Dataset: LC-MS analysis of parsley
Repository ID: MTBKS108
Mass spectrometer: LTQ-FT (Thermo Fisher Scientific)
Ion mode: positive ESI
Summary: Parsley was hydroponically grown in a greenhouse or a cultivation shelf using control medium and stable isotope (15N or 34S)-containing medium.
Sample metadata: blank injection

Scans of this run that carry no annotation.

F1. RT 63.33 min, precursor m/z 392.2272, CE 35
382.9558=5%; 375.1554=12%; 374.3785=20%; 356.8725=12%; 343.2817=7%; 280.0116=35%; 278.9837=16%; 261.9505=8%; 260.9350=13%; 168.0610=10%; 166.9826=33%; 149.9617=49%; 148.9245=100%; 141.0318=5%.

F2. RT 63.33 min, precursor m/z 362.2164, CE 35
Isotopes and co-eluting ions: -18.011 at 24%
345.1591=31%; 344.2239=100%; 331.1915=19%; 330.2081=15%; 326.9206=33%; 316.9270=21%; 313.1195=26%; 302.3152=15%; 275.3075=16%; 272.8554=33%; 233.2696=23%; 195.2343=20%; 121.1119=32%; 110.9682=18%.

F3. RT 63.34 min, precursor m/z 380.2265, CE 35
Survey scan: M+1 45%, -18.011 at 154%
371.0570=10%; 362.9752=18%; 362.2568=100%; 356.7287=13%; 351.2866=14%; 349.9536=13%; 344.1689=12%; 338.9905=19%; 322.3590=10%; 293.0895=9%; 235.2156=11%; 207.2606=9%; 192.0035=10%; 122.9044=11%.

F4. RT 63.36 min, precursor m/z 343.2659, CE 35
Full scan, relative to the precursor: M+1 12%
325.2349=100%; 307.2919=4%.

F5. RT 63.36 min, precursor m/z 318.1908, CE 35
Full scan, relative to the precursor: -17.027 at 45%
301.0467=100%; 300.3663=50%; 291.0191=5%; 287.1620=7%; 283.1768=16%; 276.8922=7%; 262.0908=7%; 261.0142=3%; 240.9744=6%; 185.1357=3%; 169.0538=5%; 164.9840=7%; 157.0164=4%; 109.0884=5%.

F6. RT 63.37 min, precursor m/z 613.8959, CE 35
596.4191=100%; 595.4168=70%; 583.3413=27%; 567.8682=97%; 542.7798=38%; 483.5291=24%; 465.4044=29%; 423.2296=26%; 421.4051=50%; 396.9539=29%; 367.2805=24%; 350.4031=55%; 339.3773=29%; 325.1931=22%.

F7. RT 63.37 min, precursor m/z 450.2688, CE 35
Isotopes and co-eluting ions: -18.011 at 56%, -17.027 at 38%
433.0588=60%; 432.3131=69%; 415.4274=100%; 414.4177=9%; 362.3662=10%; 349.3608=8%; 327.1782=6%; 281.0745=11%; 267.1813=7%; 253.1810=7%; 192.8361=5%; 180.9883=5%; 165.0815=9%; 157.0324=6%.

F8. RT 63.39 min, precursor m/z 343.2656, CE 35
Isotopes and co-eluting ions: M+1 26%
325.2462=100%; 307.1982=5%.

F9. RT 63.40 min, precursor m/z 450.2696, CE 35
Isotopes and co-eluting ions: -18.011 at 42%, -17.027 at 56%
432.9432=40%; 432.1050=52%; 415.2314=100%; 412.2875=7%; 404.1996=7%; 374.4339=7%; 346.9084=7%; 330.1792=10%; 277.9823=5%; 264.9592=7%; 239.2105=6%; 230.9768=5%; 205.8551=6%; 159.1768=10%.

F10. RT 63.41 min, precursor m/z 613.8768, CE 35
596.0841=29%; 595.2512=100%; 567.1172=22%; 555.5274=24%; 551.8280=22%; 525.2552=43%; 511.1240=23%; 483.3475=27%; 482.4138=35%; 433.5057=27%; 381.3363=26%; 367.0997=37%; 353.3040=26%; 306.9597=26%.

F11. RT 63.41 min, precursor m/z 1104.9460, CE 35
1086.5621=100%.

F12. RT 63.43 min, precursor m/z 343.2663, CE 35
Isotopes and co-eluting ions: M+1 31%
325.1955=100%; 307.3087=3%.
